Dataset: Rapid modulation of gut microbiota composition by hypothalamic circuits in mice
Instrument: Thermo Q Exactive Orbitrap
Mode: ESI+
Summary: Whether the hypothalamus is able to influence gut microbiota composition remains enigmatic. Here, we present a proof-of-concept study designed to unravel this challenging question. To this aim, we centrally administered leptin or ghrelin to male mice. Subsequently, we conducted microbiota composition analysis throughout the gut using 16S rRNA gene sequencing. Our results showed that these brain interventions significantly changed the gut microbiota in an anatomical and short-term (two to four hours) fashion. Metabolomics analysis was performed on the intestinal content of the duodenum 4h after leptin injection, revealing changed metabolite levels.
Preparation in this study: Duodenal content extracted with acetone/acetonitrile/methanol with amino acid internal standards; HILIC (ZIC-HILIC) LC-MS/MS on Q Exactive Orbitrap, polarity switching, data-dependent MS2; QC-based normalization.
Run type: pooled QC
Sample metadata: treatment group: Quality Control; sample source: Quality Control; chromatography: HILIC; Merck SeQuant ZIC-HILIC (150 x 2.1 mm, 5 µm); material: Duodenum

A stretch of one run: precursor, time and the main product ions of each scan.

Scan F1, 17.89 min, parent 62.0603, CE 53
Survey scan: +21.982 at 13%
vs, 50-100%: 62.0603 | s, 15-50%: 57.5891 | m, 4-15%: 53.0203 54.3683 56.1358

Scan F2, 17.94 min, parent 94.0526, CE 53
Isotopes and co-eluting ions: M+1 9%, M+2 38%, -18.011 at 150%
vs, 50-100%: 52.0189 68.1744 91.8936

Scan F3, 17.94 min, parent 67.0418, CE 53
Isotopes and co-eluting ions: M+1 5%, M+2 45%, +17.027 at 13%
vs, 50-100%: 51.8957 55.0806 60.2967 64.6531

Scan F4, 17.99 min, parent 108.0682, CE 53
vs, 50-100%: 62.9998 70.6463 80.7960 | s, 15-50%: 62.7704 82.2587 84.7476

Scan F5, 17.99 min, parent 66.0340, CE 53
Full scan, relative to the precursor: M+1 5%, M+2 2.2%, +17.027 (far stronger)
vs, 50-100%: 66.0340 | w, 0-4%: 50.6821 59.6382 61.4167 61.8902

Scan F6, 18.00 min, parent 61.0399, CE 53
vs, 50-100%: 61.0399 | s, 15-50%: 52.2663

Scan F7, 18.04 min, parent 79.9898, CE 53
vs, 50-100%: 51.3442 52.0142 64.0893 68.2312 71.6365 73.2926

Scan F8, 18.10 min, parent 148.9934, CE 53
vs, 50-100%: 50.2613 56.5068 58.8861 83.8074 99.9741 102.8759 126.1883 135.1360 145.7552

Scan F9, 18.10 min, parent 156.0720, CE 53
vs, 50-100%: 58.0653 60.0569 63.0176 109.0629 114.0669 115.0697 | s, 15-50%: 110.0710

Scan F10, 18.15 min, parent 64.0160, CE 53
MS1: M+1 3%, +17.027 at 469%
vs, 50-100%: 63.3505 64.0184

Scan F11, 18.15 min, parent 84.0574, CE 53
vs, 50-100%: 56.0500 | s, 15-50%: 53.9358

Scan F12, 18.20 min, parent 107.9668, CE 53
vs, 50-100%: 62.9999 | s, 15-50%: 52.7747 55.2843 89.7144 94.3642 97.7219

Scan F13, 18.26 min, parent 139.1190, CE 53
vs, 50-100%: 92.1103 | s, 15-50%: 92.0026 121.0398 | m, 4-15%: 106.9356

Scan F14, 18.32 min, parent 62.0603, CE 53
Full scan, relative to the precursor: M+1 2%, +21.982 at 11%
vs, 50-100%: 62.0603 | m, 4-15%: 52.5222 60.1496

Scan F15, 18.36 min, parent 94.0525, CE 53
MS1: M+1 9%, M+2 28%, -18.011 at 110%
vs, 50-100%: 52.0186 | s, 15-50%: 61.9028 75.0344 90.9814

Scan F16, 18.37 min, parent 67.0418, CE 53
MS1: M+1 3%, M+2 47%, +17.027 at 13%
vs, 50-100%: 62.0193

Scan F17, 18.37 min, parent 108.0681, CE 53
vs, 50-100%: 63.0001 | s, 15-50%: 64.9834 65.0858

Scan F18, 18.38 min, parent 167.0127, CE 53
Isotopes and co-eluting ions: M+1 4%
vs, 50-100%: 92.0037 121.0844 | s, 15-50%: 57.8932 94.0438 104.0581 112.8900

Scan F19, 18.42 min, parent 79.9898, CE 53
vs, 50-100%: 53.9025 60.7947 63.7174 69.0757 77.3418

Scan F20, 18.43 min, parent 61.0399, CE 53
vs, 50-100%: 61.0399 | m, 4-15%: 50.7880

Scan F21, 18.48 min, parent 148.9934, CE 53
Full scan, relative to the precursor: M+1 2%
vs, 50-100%: 52.2488 63.5736 64.0144 92.0019 96.7247 112.6200 123.6963 124.2034 124.7928 128.2686

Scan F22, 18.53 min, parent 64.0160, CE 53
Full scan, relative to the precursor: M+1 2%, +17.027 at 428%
vs, 50-100%: 55.6126 56.5773 64.0186

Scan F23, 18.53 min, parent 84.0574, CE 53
vs, 50-100%: 56.0497 68.9391 71.9071

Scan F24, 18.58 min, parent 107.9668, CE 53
vs, 50-100%: 62.9997 | s, 15-50%: 74.0672 74.9630

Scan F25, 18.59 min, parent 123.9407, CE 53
vs, 50-100%: 77.0916 | s, 15-50%: 50.0279 59.0681

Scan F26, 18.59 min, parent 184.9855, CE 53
vs, 50-100%: 60.9518 82.9215 116.9720

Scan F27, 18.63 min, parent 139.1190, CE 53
vs, 50-100%: 92.1101 | s, 15-50%: 74.0870 81.0448 121.0396

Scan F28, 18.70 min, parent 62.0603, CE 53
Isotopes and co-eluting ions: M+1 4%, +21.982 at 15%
vs, 50-100%: 62.0604 | m, 4-15%: 51.8382

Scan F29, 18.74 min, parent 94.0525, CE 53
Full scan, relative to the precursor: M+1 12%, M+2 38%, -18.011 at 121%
vs, 50-100%: 78.9308 92.0005 92.0056

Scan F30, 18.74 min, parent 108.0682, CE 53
vs, 50-100%: 62.9998 | s, 15-50%: 57.5208 67.5024 70.5760
